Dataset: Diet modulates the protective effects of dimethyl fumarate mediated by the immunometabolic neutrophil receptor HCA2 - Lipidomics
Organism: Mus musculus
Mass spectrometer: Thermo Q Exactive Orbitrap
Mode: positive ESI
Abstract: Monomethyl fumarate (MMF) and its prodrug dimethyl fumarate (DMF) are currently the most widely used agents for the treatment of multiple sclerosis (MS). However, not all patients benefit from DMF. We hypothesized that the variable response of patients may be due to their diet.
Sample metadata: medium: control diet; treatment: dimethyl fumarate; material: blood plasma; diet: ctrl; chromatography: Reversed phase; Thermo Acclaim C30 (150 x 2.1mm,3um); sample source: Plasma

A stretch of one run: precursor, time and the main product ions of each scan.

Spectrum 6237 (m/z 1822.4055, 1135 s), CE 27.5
mass 947.7188, ab 100.0
mass 897.7097, ab 54.8
mass 948.7303, ab 53.1
mass 898.7107, ab 29.6
mass 1317.2706, ab 25.8
mass 374.7696, ab 19.7
mass 902.4312, ab 19.7
mass 344.8783, ab 15.4
mass 289.3421, ab 15.2
mass 199.8558, ab 13.6
mass 192.8955, ab 13.2
mass 139.3357, ab 12.2
mass 187.2179, ab 11.9
mass 133.3625, ab 10.7

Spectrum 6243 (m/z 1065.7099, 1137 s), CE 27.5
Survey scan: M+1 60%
mass 997.7257, ab 100.0
mass 91.9493, ab 54.7
mass 669.4854, ab 51.4
mass 647.4931, ab 24.4
mass 717.4899, ab 20.8
mass 402.0312, ab 16.1
mass 333.2213, ab 15.8
mass 529.9673, ab 14.9
mass 223.8895, ab 14.4

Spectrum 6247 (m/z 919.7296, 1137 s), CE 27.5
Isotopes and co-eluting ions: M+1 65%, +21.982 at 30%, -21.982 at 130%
mass 919.7393, ab 100.0
mass 317.2107, ab 28.1
mass 91.9536, ab 27.5
mass 637.4819, ab 22.7
mass 81.0705, ab 21.9
mass 95.0858, ab 13.5
mass 69.0705, ab 13.1
mass 719.4879, ab 11.5
mass 93.0704, ab 11.4
mass 536.9689, ab 11.2
mass 133.1009, ab 10.7
mass 83.0856, ab 10.2
mass 132.8616, ab 8.7
mass 67.0544, ab 8.5

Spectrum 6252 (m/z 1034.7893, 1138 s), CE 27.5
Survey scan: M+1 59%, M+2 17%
mass 91.9544, ab 100.0
mass 91.9482, ab 53.2
mass 565.1788, ab 39.3
mass 310.3092, ab 34.8
mass 193.0864, ab 34.5
mass 569.0867, ab 33.3
mass 369.3568, ab 32.2
mass 349.6970, ab 31.0
mass 459.6694, ab 30.8
mass 686.1680, ab 30.8
mass 222.2363, ab 30.2
mass 201.1466, ab 28.0
mass 330.1316, ab 27.7

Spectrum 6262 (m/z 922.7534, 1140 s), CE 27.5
mass 922.7422, ab 100.0
mass 91.9530, ab 49.0
mass 184.0740, ab 34.3
mass 640.5015, ab 16.1
mass 319.2242, ab 13.7

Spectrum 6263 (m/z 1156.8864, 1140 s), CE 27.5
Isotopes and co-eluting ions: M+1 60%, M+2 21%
mass 184.0741, ab 100.0
mass 91.9505, ab 26.1
mass 1081.9943, ab 7.3
mass 854.7480, ab 7.1
mass 926.0054, ab 6.7
mass 445.3202, ab 6.4

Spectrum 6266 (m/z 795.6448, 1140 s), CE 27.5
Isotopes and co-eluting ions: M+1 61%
mass 91.9525, ab 100.0
mass 795.6497, ab 85.1
mass 184.0737, ab 44.3
mass 335.3345, ab 28.7
mass 139.8832, ab 26.2
mass 109.8735, ab 23.7
mass 63.9755, ab 19.8

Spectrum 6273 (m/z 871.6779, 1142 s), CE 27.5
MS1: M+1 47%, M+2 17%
mass 871.6793, ab 100.0
mass 91.9488, ab 18.0
mass 184.0740, ab 17.7
mass 91.9550, ab 14.9
mass 591.4380, ab 14.8
mass 95.0858, ab 13.9
mass 643.4684, ab 11.5
mass 567.4364, ab 11.3
mass 838.8958, ab 8.0
mass 285.2411, ab 7.3
mass 569.4598, ab 7.2
mass 710.5716, ab 7.1
mass 330.9077, ab 6.7
mass 121.1025, ab 6.0

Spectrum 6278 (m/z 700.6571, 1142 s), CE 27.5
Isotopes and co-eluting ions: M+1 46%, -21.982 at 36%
mass 700.6624, ab 100.0
mass 91.9514, ab 31.2
mass 223.7798, ab 6.5
mass 590.2944, ab 6.3
mass 579.9954, ab 6.2
mass 215.9050, ab 6.1
mass 108.8949, ab 5.6
mass 112.8531, ab 5.3
mass 51.9768, ab 5.0

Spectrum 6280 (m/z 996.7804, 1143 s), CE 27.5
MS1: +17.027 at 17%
mass 91.9511, ab 100.0
mass 469.5302, ab 20.9
mass 282.3526, ab 20.1
mass 87.6640, ab 16.9

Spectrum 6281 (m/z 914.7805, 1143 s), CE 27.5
mass 91.9491, ab 100.0
mass 603.5399, ab 67.8
mass 95.0861, ab 55.7
mass 258.0455, ab 50.8
mass 480.3828, ab 50.3
mass 872.3210, ab 49.2
mass 561.3515, ab 44.3
mass 79.9801, ab 44.1
mass 230.8716, ab 42.1
mass 888.5786, ab 40.8
mass 123.1168, ab 39.9
mass 242.1745, ab 36.8

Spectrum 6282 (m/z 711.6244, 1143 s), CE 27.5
mass 343.2259, ab 100.0
mass 91.9485, ab 27.7
mass 711.6167, ab 25.8
mass 91.9543, ab 23.1
mass 656.9968, ab 16.8
mass 240.2693, ab 13.1
mass 128.9671, ab 12.9
mass 618.2245, ab 12.9
mass 352.3060, ab 12.8
mass 288.2005, ab 12.2
mass 81.0542, ab 10.8

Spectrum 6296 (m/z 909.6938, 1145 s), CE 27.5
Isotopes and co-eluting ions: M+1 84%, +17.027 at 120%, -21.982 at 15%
mass 91.9494, ab 100.0
mass 909.7015, ab 87.3
mass 577.5503, ab 45.7
mass 607.7136, ab 39.1
mass 169.8358, ab 38.0
mass 184.0762, ab 37.5
mass 282.8507, ab 36.9
mass 177.8388, ab 35.4
mass 132.1295, ab 31.5

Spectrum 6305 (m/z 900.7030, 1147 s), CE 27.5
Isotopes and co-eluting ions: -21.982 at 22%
mass 184.0739, ab 100.0
mass 91.9530, ab 57.7
mass 121.1364, ab 16.2
mass 81.0700, ab 13.2

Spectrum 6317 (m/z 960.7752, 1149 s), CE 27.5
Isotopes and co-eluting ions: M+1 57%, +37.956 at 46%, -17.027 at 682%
mass 91.9516, ab 100.0
mass 568.2130, ab 35.9
mass 214.3716, ab 34.2
mass 124.0908, ab 32.9

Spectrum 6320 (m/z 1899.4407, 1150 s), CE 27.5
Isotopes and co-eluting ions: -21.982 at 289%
mass 973.7386, ab 100.0
mass 947.7137, ab 67.4
mass 645.4890, ab 55.6
mass 974.7421, ab 51.5
mass 957.1445, ab 42.5
mass 1506.2460, ab 41.7
mass 447.3584, ab 37.8
mass 698.5114, ab 37.6
mass 827.9558, ab 36.0
mass 447.4211, ab 35.8
mass 548.7261, ab 31.7
mass 327.8565, ab 28.2
mass 339.2672, ab 28.1
mass 302.2722, ab 27.5
mass 250.4807, ab 26.9
mass 201.8416, ab 26.0
mass 239.1648, ab 25.1
mass 195.6672, ab 22.9

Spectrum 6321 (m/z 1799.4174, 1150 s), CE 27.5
mass 973.7283, ab 100.0
mass 923.7231, ab 48.9
mass 1414.6600, ab 45.5
mass 974.7493, ab 45.3
mass 1158.5479, ab 38.5
mass 1491.4513, ab 37.3
mass 649.9887, ab 35.3
mass 534.3955, ab 34.6
mass 202.8845, ab 30.5
mass 384.9394, ab 28.4
mass 294.6807, ab 27.7
mass 154.0453, ab 22.1
mass 173.0451, ab 22.1
mass 164.1691, ab 21.7
mass 127.1719, ab 19.0

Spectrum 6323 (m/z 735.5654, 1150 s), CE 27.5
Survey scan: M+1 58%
mass 367.2260, ab 100.0
mass 735.5677, ab 39.9
mass 91.9529, ab 22.0
mass 727.1660, ab 6.7
mass 403.0376, ab 6.4

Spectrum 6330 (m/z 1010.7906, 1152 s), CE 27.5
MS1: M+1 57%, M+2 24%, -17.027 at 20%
mass 91.9513, ab 100.0
mass 751.5768, ab 22.6
mass 452.7452, ab 21.5
mass 973.9856, ab 21.1
mass 973.7214, ab 20.8
mass 94.9137, ab 17.8
mass 202.1781, ab 17.6

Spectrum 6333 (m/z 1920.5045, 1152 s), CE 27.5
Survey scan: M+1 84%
mass 647.5070, ab 100.0
mass 337.2758, ab 91.5
mass 623.5103, ab 65.0
mass 203.1798, ab 41.7
mass 147.1172, ab 32.6
mass 133.1013, ab 28.7
mass 1750.3896, ab 27.7
mass 199.1482, ab 24.7
mass 201.1639, ab 24.5
mass 648.5161, ab 23.5
mass 171.1169, ab 19.7
mass 235.9282, ab 18.0
mass 161.1321, ab 17.8
mass 149.1332, ab 15.0
mass 181.5945, ab 14.9
mass 159.1162, ab 13.6
mass 155.6402, ab 12.8

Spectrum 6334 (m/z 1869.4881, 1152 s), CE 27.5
mass 337.2749, ab 100.0
mass 623.5070, ab 84.3
mass 647.5038, ab 67.1
mass 1852.6471, ab 57.0
mass 131.0848, ab 46.5
mass 356.2645, ab 43.0
mass 1047.5968, ab 42.0
mass 599.5134, ab 41.2
mass 358.2142, ab 38.6
mass 424.9145, ab 33.8
mass 456.8532, ab 32.8
mass 261.3308, ab 32.5
mass 260.9183, ab 31.9
mass 147.1167, ab 31.1
mass 203.1804, ab 30.8
mass 368.6866, ab 30.7
mass 211.8758, ab 30.6
mass 214.3675, ab 30.0

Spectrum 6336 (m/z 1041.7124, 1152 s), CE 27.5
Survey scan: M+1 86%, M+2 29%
mass 973.7297, ab 100.0
mass 669.4830, ab 21.6
mass 645.4813, ab 19.8
mass 91.9499, ab 15.7
mass 693.4839, ab 11.3
mass 647.5087, ab 8.8
mass 351.2318, ab 6.8
mass 95.0858, ab 6.4
mass 712.6755, ab 5.6
mass 136.1463, ab 5.1

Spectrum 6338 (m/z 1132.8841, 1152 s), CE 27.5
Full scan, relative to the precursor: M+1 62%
mass 184.0739, ab 100.0
mass 91.9539, ab 11.4
mass 86.0970, ab 6.2
mass 91.9476, ab 5.9
mass 334.2212, ab 4.4

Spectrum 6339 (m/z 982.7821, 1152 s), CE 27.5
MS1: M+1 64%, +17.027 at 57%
mass 91.9484, ab 100.0
mass 91.9544, ab 91.6
mass 924.7263, ab 57.8
mass 342.8914, ab 54.3
mass 273.0264, ab 54.2
mass 262.0500, ab 52.5
mass 233.1804, ab 52.0
mass 592.3129, ab 49.7
mass 444.5463, ab 46.4
mass 322.3694, ab 46.1
mass 411.1585, ab 43.2

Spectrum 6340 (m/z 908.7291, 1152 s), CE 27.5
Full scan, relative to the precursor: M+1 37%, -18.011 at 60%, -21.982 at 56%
mass 91.9492, ab 100.0
mass 273.1859, ab 71.6
mass 730.8637, ab 41.7
mass 699.9645, ab 41.1
mass 388.9535, ab 38.3
mass 95.0863, ab 37.8

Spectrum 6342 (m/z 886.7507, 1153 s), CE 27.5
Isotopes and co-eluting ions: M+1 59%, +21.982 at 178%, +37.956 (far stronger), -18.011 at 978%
mass 575.5018, ab 100.0
mass 184.0741, ab 80.9
mass 91.9542, ab 76.5
mass 91.9483, ab 52.4
mass 793.0909, ab 38.1
mass 339.2830, ab 36.7
mass 787.8624, ab 35.4
mass 166.2124, ab 30.9
mass 204.8861, ab 28.6
mass 112.8971, ab 28.1

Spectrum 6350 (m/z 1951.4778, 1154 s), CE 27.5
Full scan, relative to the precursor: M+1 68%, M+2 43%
mass 999.7516, ab 100.0
mass 973.7361, ab 94.2
mass 974.7393, ab 47.3
mass 1000.7530, ab 45.1
mass 669.4794, ab 31.1
mass 1426.4725, ab 27.5
mass 864.1035, ab 27.4
mass 397.4678, ab 27.0
mass 694.6608, ab 26.3
mass 1045.1562, ab 23.0
mass 647.5086, ab 21.3
mass 206.1262, ab 17.5
mass 269.3487, ab 16.8
mass 206.2225, ab 15.6
mass 149.5418, ab 12.8

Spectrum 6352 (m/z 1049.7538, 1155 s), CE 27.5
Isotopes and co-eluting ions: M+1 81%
mass 1049.7531, ab 100.0
mass 91.9527, ab 91.9
mass 721.5165, ab 38.2
mass 701.6056, ab 30.1
mass 951.0390, ab 27.3
mass 112.9953, ab 23.5
mass 130.0916, ab 22.7

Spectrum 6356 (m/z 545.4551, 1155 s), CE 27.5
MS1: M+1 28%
mass 91.9492, ab 100.0
mass 91.9551, ab 98.5
mass 81.0705, ab 55.3
mass 398.2572, ab 53.3
mass 435.7536, ab 52.2
mass 95.0860, ab 51.7
mass 421.2145, ab 51.2
mass 185.1527, ab 45.8
mass 240.0849, ab 43.8
mass 73.0716, ab 39.7

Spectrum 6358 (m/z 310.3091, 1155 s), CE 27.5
mass 310.3113, ab 100.0
mass 120.0294, ab 6.3
mass 199.0864, ab 5.4
mass 57.0242, ab 4.2
